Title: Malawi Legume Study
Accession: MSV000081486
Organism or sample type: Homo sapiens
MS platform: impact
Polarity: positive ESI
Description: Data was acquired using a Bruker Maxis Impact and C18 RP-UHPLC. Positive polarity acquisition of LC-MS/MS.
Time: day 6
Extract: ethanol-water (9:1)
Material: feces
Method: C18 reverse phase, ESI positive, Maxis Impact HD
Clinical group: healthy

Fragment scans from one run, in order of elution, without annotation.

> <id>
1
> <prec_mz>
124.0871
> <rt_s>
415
83.059: 14, 84.045: 19, 107.059: 15, 124.086: 999
END

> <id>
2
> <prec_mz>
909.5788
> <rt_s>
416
87.044: 105, 88.050: 54, 248.898: 36, 337.142: 36, 453.137: 43, 563.193: 37, 583.922: 42, 857.729: 42, 863.565: 92, 864.599: 52
893.863: 41, 905.605: 105, 906.633: 78, 909.574: 999
END

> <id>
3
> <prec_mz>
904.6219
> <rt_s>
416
87.045: 751, 126.098: 218, 203.126: 383, 299.140: 315, 313.275: 195, 361.860: 203, 737.838: 248, 780.878: 210, 804.087: 278, 806.292: 195
846.894: 270, 863.565: 406, 864.591: 330, 904.627: 999
END

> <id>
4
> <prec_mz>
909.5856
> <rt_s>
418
88.046: 85, 152.152: 97, 168.040: 91, 190.013: 88, 254.117: 91, 314.959: 94, 491.369: 82, 595.292: 146, 652.263: 85, 823.303: 85
863.552: 100, 905.620: 244, 907.631: 137, 909.586: 999
END

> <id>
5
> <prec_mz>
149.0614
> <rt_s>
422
77.040: 22, 105.033: 279, 123.962: 51, 149.059: 999
END

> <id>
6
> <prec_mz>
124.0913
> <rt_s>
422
83.059: 999, 107.059: 999
END

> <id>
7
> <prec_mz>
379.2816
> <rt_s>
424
135.005: 99, 195.117: 93, 201.043: 57, 230.945: 72, 253.198: 102, 286.130: 57, 317.089: 63, 337.195: 57, 343.199: 96, 357.280: 69
364.329: 84, 377.158: 81, 377.191: 96, 379.280: 999
END

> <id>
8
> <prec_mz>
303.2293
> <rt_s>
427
83.089: 86, 118.093: 110, 119.084: 96, 135.078: 86, 168.115: 86, 177.103: 86, 184.075: 113, 208.142: 96, 210.973: 89, 220.155: 117
221.153: 233, 262.123: 96, 283.186: 130, 303.227: 999
END

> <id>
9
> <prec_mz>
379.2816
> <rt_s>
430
80.949: 54, 133.085: 75, 137.086: 82, 139.115: 80, 195.105: 59, 213.961: 61, 295.031: 63, 296.150: 71, 300.137: 47, 321.175: 42
333.296: 42, 356.226: 42, 377.183: 45, 379.283: 999
END

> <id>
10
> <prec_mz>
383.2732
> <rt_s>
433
87.048: 94, 112.091: 80, 113.039: 78, 155.039: 89, 203.094: 67, 252.125: 61, 293.140: 64, 310.100: 67, 325.197: 64, 338.351: 94
365.215: 67, 381.135: 211, 381.339: 72, 383.277: 999
END

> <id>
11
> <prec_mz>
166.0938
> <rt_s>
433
84.959: 39, 85.038: 56, 95.047: 48, 107.062: 73, 123.990: 48, 124.087: 720, 125.082: 50, 126.144: 41, 148.896: 65, 149.082: 39
166.098: 999
END

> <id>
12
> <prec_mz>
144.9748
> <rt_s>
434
86.043: 20, 87.025: 19, 98.948: 18, 103.957: 19, 104.047: 25, 117.963: 24, 117.977: 21, 121.965: 999, 122.963: 23, 123.965: 65
129.026: 16, 131.933: 14, 131.961: 122, 133.951: 33
END

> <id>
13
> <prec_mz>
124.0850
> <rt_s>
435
83.060: 22, 84.045: 9, 84.059: 25, 124.087: 999
END

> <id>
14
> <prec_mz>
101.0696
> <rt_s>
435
82.066: 73, 83.087: 111, 88.003: 76, 88.025: 78, 101.071: 999
END

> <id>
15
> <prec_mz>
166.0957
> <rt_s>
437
102.966: 67, 120.055: 56, 124.086: 787, 125.078: 94, 125.113: 76, 126.062: 49, 133.041: 51, 136.077: 76, 139.085: 36, 148.085: 56
150.066: 107, 151.008: 91, 166.096: 999
END

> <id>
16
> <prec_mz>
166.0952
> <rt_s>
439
80.948: 20, 83.057: 26, 84.065: 31, 120.080: 42, 124.086: 530, 125.067: 51, 125.085: 89, 125.986: 47, 148.078: 26, 149.091: 23
166.098: 999
END

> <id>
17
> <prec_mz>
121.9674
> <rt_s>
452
105.068: 56, 121.964: 999
END

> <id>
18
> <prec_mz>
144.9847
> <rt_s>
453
93.957: 10, 103.960: 27, 104.047: 84, 121.966: 999, 122.975: 25, 123.964: 32, 128.082: 10, 131.961: 108, 144.981: 321
END

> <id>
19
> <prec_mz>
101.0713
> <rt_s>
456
83.088: 116, 101.072: 999
END

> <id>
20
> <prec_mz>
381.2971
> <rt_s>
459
83.087: 52, 183.061: 40, 188.981: 34, 211.102: 38, 235.050: 34, 243.074: 32, 248.105: 31, 273.058: 46, 311.178: 32, 326.813: 34
338.322: 40, 361.299: 37, 365.110: 34, 381.295: 999
END

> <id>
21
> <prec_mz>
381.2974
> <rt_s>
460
82.067: 69, 83.089: 99, 144.980: 69, 145.121: 51, 169.083: 59, 185.095: 59, 255.123: 44, 265.072: 42, 294.167: 44, 311.019: 49
359.884: 44, 364.333: 45, 379.216: 67, 381.296: 999
END

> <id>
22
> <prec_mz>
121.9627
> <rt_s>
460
95.060: 33, 101.867: 27, 121.966: 999
END

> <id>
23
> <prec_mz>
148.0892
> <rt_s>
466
80.049: 21, 105.032: 56, 106.065: 27, 107.060: 21, 123.965: 999, 133.959: 142
END

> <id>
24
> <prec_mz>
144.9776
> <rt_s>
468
104.046: 41, 121.908: 12, 121.966: 999, 122.966: 30, 123.964: 30, 131.962: 102, 133.957: 11, 144.982: 186
END

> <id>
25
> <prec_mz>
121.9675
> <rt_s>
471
118.948: 41, 121.965: 999
END

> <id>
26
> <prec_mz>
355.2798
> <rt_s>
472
97.093: 94, 128.106: 77, 135.121: 91, 149.107: 84, 164.000: 81, 168.077: 101, 249.957: 81, 277.217: 91, 303.241: 158, 331.303: 185
332.310: 94, 333.294: 94, 338.332: 98, 355.282: 999
END

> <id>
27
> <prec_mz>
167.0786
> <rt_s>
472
82.026: 42, 84.043: 93, 85.042: 76, 107.054: 42, 124.086: 999, 125.075: 178, 125.090: 222, 126.095: 42, 127.016: 70, 140.076: 38
148.085: 38, 150.047: 112, 150.071: 63, 165.113: 40
END

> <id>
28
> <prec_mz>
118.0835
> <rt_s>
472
118.085: 999, 118.121: 217
END

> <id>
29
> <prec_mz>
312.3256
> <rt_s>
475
88.076: 193, 105.035: 104, 123.042: 91, 149.058: 932, 163.144: 67, 187.086: 59, 196.964: 64, 229.978: 70, 249.993: 64, 254.141: 80
267.121: 72, 270.275: 110, 271.289: 145, 312.323: 999
END

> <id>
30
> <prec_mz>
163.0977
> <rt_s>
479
105.033: 110, 107.057: 47, 111.077: 57, 117.979: 60, 124.087: 70, 137.086: 42, 146.110: 73, 163.098: 999
END

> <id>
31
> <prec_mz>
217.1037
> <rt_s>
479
80.947: 55, 124.080: 74, 132.929: 83, 134.068: 61, 135.068: 64, 146.067: 101, 159.081: 70, 160.074: 61, 176.012: 58, 192.968: 52
203.122: 83, 217.105: 999
END

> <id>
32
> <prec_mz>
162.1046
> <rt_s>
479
105.016: 843, 105.036: 656, 107.081: 531, 115.960: 718, 116.968: 687, 117.983: 999, 122.085: 749, 124.076: 780, 136.077: 843
END

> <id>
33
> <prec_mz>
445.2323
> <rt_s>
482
141.090: 104, 158.111: 75, 179.070: 98, 200.867: 84, 227.093: 75, 259.035: 118, 297.131: 104, 310.156: 84, 315.099: 124, 315.205: 115
326.285: 75, 396.244: 78, 443.338: 393, 445.239: 999
END

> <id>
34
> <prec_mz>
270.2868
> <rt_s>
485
86.103: 675, 105.002: 575, 135.001: 675, 149.072: 649, 154.124: 524, 174.837: 549, 196.947: 749, 197.071: 649, 198.982: 649, 199.088: 649
214.102: 824, 229.131: 524, 230.139: 999, 254.103: 774
END

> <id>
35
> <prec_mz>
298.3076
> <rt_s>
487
101.052: 74, 141.132: 67, 153.130: 58, 153.160: 60, 184.893: 74, 196.956: 79, 198.114: 72, 224.100: 67, 228.236: 74, 240.101: 72
242.147: 70, 256.232: 63, 282.281: 76, 298.309: 999
END

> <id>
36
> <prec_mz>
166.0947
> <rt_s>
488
83.063: 40, 85.043: 26, 107.974: 28, 115.968: 27, 121.049: 24, 124.086: 814, 124.111: 39, 125.081: 88, 141.042: 30, 148.087: 42
149.045: 29, 149.089: 27, 154.017: 35, 166.097: 999
END

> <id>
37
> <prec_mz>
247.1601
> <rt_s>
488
107.063: 62, 107.969: 57, 124.062: 72, 124.086: 999, 125.092: 64, 147.091: 52, 148.048: 50, 148.092: 72, 165.116: 94, 189.092: 74
190.119: 47, 193.119: 50, 201.088: 67, 206.142: 79
END

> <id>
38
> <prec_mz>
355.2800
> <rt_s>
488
85.102: 88, 111.048: 61, 118.075: 75, 124.085: 104, 137.067: 59, 193.072: 67, 213.017: 72, 222.136: 64, 230.141: 72, 295.287: 72
304.097: 67, 331.298: 117, 353.142: 67, 355.280: 999
END

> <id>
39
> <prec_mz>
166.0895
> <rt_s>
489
84.046: 27, 85.039: 23, 96.029: 36, 107.059: 42, 120.077: 31, 122.071: 34, 123.090: 31, 124.087: 999, 125.078: 112, 132.079: 36
142.975: 49, 148.087: 219, 149.093: 34, 150.060: 31
END

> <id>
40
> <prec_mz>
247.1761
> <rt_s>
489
80.948: 54, 124.057: 54, 124.086: 999, 125.094: 96, 148.085: 148, 149.087: 69, 161.089: 69, 165.117: 150, 188.105: 56, 189.114: 54
190.011: 60, 224.988: 49, 231.088: 49, 231.997: 60
END

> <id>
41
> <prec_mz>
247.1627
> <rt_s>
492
83.063: 58, 107.038: 111, 123.992: 48, 124.086: 999, 125.081: 50, 137.961: 74, 148.085: 66, 165.115: 58, 202.980: 42, 206.142: 82
247.162: 135
END

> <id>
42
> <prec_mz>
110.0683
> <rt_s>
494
97.010: 112, 98.019: 88, 106.014: 243, 110.070: 999
END

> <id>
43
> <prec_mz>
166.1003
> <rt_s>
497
83.061: 32, 85.042: 26, 107.060: 55, 108.096: 47, 120.078: 29, 121.077: 45, 123.090: 43, 124.087: 999, 125.085: 122, 139.992: 33
140.098: 36, 148.085: 106, 149.072: 42, 166.098: 983
END

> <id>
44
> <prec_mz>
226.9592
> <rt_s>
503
90.978: 999, 127.106: 54, 127.974: 89, 158.957: 183, 161.966: 133, 166.063: 101, 166.137: 79, 167.064: 70, 168.998: 70, 181.162: 101
185.109: 76, 187.123: 70, 188.081: 85, 199.060: 98
END

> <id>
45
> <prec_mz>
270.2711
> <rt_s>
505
87.087: 349, 135.002: 710, 141.132: 325, 146.110: 349, 169.919: 289, 194.983: 301, 202.139: 277, 203.063: 277, 209.119: 313, 211.182: 301
229.107: 385, 230.148: 999, 231.126: 481, 244.161: 301
END

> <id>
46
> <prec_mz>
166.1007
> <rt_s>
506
80.053: 42, 80.948: 44, 81.045: 28, 82.028: 28, 107.060: 27, 124.045: 39, 124.087: 870, 125.069: 89, 125.086: 121, 126.066: 30
133.976: 33, 148.088: 117, 149.078: 47, 166.098: 999
END

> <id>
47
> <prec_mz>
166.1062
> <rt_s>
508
81.042: 23, 83.062: 28, 94.065: 20, 107.058: 91, 120.078: 22, 120.976: 20, 124.016: 19, 124.086: 999, 125.071: 141, 131.826: 20
148.086: 126, 149.070: 35, 149.088: 24, 151.011: 18
END

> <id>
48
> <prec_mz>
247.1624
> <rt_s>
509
83.063: 53, 107.066: 36, 124.058: 36, 124.086: 999, 125.090: 105, 147.054: 34, 148.086: 68, 152.073: 68, 181.080: 46, 189.110: 108
206.075: 46, 206.138: 70, 219.062: 40, 230.110: 57
END

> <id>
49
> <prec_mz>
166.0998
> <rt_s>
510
83.062: 60, 84.043: 32, 85.038: 19, 86.038: 18, 107.058: 27, 108.079: 18, 117.071: 18, 123.088: 18, 124.087: 830, 125.088: 107
126.068: 32, 148.084: 85, 150.071: 18, 166.097: 999
END

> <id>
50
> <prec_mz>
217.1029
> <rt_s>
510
80.949: 154, 82.948: 61, 118.066: 48, 134.042: 72, 148.933: 59, 149.080: 63, 157.950: 48, 161.095: 82, 171.090: 91, 176.099: 53
176.124: 51, 187.100: 57, 202.114: 57, 217.104: 999
END

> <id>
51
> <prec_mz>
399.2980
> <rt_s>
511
118.089: 490, 142.016: 490, 162.131: 490, 206.991: 547, 231.061: 584, 284.817: 717, 310.120: 565, 311.156: 584, 338.343: 528, 356.007: 528
379.004: 867, 387.009: 528, 390.003: 509, 397.291: 999
END

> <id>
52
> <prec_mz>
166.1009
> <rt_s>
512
82.007: 22, 97.076: 23, 107.062: 37, 109.071: 29, 123.078: 35, 123.093: 35, 124.053: 30, 124.086: 999, 125.076: 102, 148.047: 23
148.087: 140, 149.081: 72, 150.066: 54, 151.009: 24
END

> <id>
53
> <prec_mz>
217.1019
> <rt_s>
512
80.948: 171, 82.929: 62, 90.978: 93, 147.089: 56, 149.017: 59, 149.081: 72, 158.074: 137, 173.085: 59, 175.100: 78, 176.096: 59
177.114: 65, 180.080: 68, 215.158: 78, 217.103: 999
END

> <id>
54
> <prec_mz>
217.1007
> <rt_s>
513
80.947: 127, 82.945: 72, 85.039: 51, 112.049: 60, 122.070: 65, 134.071: 58, 147.091: 53, 148.070: 60, 157.078: 69, 158.085: 46
161.119: 39, 217.103: 999
END

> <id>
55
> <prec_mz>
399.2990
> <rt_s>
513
101.054: 684, 116.971: 710, 133.104: 815, 217.067: 999, 220.872: 736, 227.079: 710, 251.088: 894, 291.163: 920, 294.097: 762, 331.844: 657
337.104: 999, 368.003: 789, 377.013: 657, 397.290: 657
END

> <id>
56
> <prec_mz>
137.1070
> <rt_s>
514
109.076: 75, 116.924: 119, 119.061: 55, 137.104: 999
END

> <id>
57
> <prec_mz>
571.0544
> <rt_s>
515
81.031: 100, 87.049: 85, 90.976: 112, 133.979: 80, 175.129: 100, 186.126: 264, 200.955: 110, 210.877: 105, 244.164: 85, 271.165: 100
371.236: 120, 434.976: 100, 447.292: 85, 571.053: 999
END

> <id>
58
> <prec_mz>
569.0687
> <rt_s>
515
81.032: 932, 90.977: 526, 117.090: 999, 125.094: 500, 267.177: 526, 294.960: 594, 310.318: 742, 337.092: 756, 362.925: 810, 383.249: 500
488.134: 607, 518.613: 486, 546.608: 486, 567.367: 567
END

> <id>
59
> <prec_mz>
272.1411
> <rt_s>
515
100.075: 108, 124.073: 105, 124.088: 102, 135.001: 135, 138.092: 85, 145.100: 78, 148.084: 129, 150.058: 91, 168.062: 78, 190.112: 108
230.142: 999, 231.121: 119, 231.142: 142, 270.281: 478
END

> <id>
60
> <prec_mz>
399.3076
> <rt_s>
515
105.004: 52, 181.086: 36, 184.883: 62, 199.070: 41, 239.081: 40, 254.147: 38, 309.129: 44, 322.787: 43, 335.038: 44, 396.931: 41
397.158: 52, 397.287: 49, 397.377: 56, 399.306: 999
END

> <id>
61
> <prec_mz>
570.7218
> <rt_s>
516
81.034: 135, 151.037: 86, 158.107: 55, 186.130: 93, 215.143: 90, 258.856: 58, 337.111: 145, 338.107: 90, 371.242: 70, 429.272: 57
477.984: 70, 548.062: 62, 562.800: 57, 570.716: 999
END

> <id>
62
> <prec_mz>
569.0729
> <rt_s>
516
81.032: 999, 101.090: 457, 117.088: 757, 175.136: 442, 186.122: 970, 215.147: 885, 247.829: 428, 267.176: 542, 273.196: 628, 282.267: 585
310.311: 585, 540.785: 500, 560.931: 457, 566.589: 471
END

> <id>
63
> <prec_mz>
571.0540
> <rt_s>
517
81.033: 239, 117.091: 54, 175.131: 57, 186.127: 81, 215.145: 70, 247.830: 62, 286.859: 49, 302.707: 60, 337.104: 66, 342.777: 43
365.127: 63, 487.329: 48, 563.730: 58, 571.053: 999
END

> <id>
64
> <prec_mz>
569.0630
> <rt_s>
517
104.106: 425, 117.090: 999, 175.132: 562, 186.121: 500, 215.143: 712, 226.953: 612, 227.956: 774, 233.035: 462, 267.174: 524, 273.188: 524
309.097: 462, 310.321: 425, 551.456: 437, 567.314: 450
END

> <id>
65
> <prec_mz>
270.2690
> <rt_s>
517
80.948: 180, 123.040: 213, 133.101: 278, 135.003: 213, 149.068: 188, 188.989: 213, 226.115: 180, 230.141: 999, 231.124: 197, 231.147: 237
233.135: 237, 238.267: 311, 252.139: 213, 253.170: 254
END

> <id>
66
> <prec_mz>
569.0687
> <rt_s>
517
81.033: 418, 115.081: 272, 117.088: 460, 186.123: 999, 226.950: 509, 233.174: 375, 244.171: 345, 282.283: 363, 331.239: 242, 337.103: 321
362.924: 545, 566.565: 309, 567.261: 272, 567.354: 327
END

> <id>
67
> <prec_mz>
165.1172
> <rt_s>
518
83.063: 107, 105.037: 25, 108.006: 49, 121.076: 31, 123.084: 47, 124.085: 999, 125.044: 25, 125.080: 95, 126.073: 25, 132.939: 26
136.114: 32, 139.093: 32, 147.092: 61, 148.086: 155
END

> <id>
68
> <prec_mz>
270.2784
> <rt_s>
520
83.078: 60, 111.117: 47, 135.003: 49, 148.087: 166, 149.074: 88, 158.066: 66, 172.091: 123, 184.884: 55, 190.105: 70, 191.091: 70
212.125: 49, 230.142: 199, 255.099: 62, 270.278: 999
END

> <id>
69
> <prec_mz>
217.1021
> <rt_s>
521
80.950: 146, 90.971: 64, 128.045: 48, 135.077: 88, 147.135: 34, 160.081: 52, 172.077: 60, 176.077: 56, 180.120: 68, 189.111: 36
199.105: 108, 200.172: 50, 217.104: 999
END

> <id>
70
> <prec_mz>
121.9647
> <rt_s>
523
80.938: 25, 119.008: 25, 119.967: 24, 120.080: 28, 121.966: 999
END

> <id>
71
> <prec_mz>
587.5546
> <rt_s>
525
74.977: 47, 81.030: 54, 117.090: 45, 175.134: 68, 184.885: 50, 216.922: 48, 226.955: 84, 299.143: 95, 309.339: 64, 337.099: 50
583.909: 87, 585.737: 47, 586.053: 69, 587.551: 999
END

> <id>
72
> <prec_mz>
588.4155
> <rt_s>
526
81.031: 740, 117.089: 462, 175.132: 490, 186.126: 999, 233.170: 453, 244.177: 416, 291.734: 351, 299.140: 906, 337.106: 564, 371.243: 536
505.331: 425, 585.435: 481, 585.481: 823, 586.409: 444
END

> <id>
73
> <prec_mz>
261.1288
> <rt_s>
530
79.959: 82, 101.071: 53, 126.029: 99, 169.130: 57, 177.103: 42, 189.097: 55, 202.129: 55, 218.113: 42, 219.110: 44, 220.160: 42
229.130: 60, 232.107: 62, 256.922: 44, 261.129: 999
END

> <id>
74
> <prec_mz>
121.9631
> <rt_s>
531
81.045: 25, 91.965: 19, 93.058: 21, 104.054: 21, 121.966: 999
END

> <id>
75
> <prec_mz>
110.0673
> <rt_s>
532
88.005: 75, 93.044: 22, 97.008: 100, 106.018: 61, 110.071: 999
END

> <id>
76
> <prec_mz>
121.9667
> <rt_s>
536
83.057: 18, 95.058: 22, 103.954: 22, 119.007: 21, 121.965: 999
END

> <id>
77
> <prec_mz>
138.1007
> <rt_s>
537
97.074: 81, 111.089: 50, 136.084: 46, 138.103: 999
END

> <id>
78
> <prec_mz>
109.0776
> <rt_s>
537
81.037: 70, 96.008: 85, 98.947: 52, 109.076: 999
END

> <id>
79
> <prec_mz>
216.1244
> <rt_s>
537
80.947: 999, 90.975: 652, 118.061: 340, 135.082: 156, 144.990: 135, 147.057: 191, 158.102: 149, 159.067: 120, 176.104: 170, 185.077: 156
190.105: 163, 198.084: 149, 198.120: 191, 216.122: 772
END

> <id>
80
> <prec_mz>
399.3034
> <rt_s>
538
90.975: 51, 125.084: 42, 184.885: 87, 255.094: 43, 331.007: 62, 337.103: 58, 352.905: 36, 358.996: 38, 361.139: 43, 377.006: 45
378.002: 77, 397.284: 61, 397.355: 52, 399.308: 999
END

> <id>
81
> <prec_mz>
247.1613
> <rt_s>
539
80.951: 75, 88.076: 36, 107.971: 58, 113.072: 54, 118.942: 42, 124.086: 999, 125.086: 72, 148.087: 244, 165.114: 55, 166.102: 39
185.884: 54, 190.100: 55, 202.091: 48, 247.159: 132
END

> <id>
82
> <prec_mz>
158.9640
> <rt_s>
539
90.976: 999, 117.953: 55, 123.113: 44, 128.961: 41
END

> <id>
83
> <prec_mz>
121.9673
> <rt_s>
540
83.061: 24, 98.950: 32, 103.952: 21, 114.980: 22, 121.965: 999
END

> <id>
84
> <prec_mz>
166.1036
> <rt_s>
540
83.061: 107, 84.041: 32, 107.051: 29, 108.055: 24, 121.098: 26, 123.075: 25, 123.093: 24, 124.086: 999, 125.083: 147, 126.084: 27
148.091: 27, 149.074: 49, 149.087: 67, 150.065: 52
END

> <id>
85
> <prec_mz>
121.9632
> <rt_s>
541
79.994: 39, 81.072: 49, 98.949: 21, 103.958: 27, 105.067: 23, 120.080: 27, 121.966: 999
END

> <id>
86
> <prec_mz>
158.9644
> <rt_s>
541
87.040: 45, 90.976: 999, 118.047: 45
END

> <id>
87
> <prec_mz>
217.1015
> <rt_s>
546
80.948: 237, 82.944: 30, 85.063: 24, 142.053: 37, 159.075: 24, 161.091: 33, 173.113: 32, 176.092: 60, 198.101: 32, 215.124: 24
217.103: 999
END

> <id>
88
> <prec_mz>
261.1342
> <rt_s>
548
90.975: 999, 96.080: 392, 107.064: 357, 124.088: 309, 125.029: 345, 138.100: 321, 179.101: 261, 184.104: 321, 189.091: 285, 196.093: 214
217.139: 297, 239.983: 214, 243.177: 250, 253.023: 214
END

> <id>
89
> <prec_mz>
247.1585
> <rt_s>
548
80.951: 22, 104.010: 22, 110.069: 32, 124.087: 999, 125.092: 131, 147.095: 31, 148.091: 39, 163.965: 26, 189.143: 36, 190.028: 46
201.100: 25, 206.137: 57, 229.111: 26, 230.132: 27
END

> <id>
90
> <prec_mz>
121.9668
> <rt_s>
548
80.939: 14, 82.066: 40, 98.948: 16, 103.951: 14, 107.058: 26, 121.966: 999
END

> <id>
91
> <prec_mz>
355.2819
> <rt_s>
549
80.940: 19, 147.019: 22, 184.815: 26, 190.016: 21, 190.131: 21, 226.958: 21, 287.046: 26, 326.215: 22, 331.935: 30, 338.345: 25
352.974: 28, 353.199: 77, 353.264: 35, 355.281: 999
END
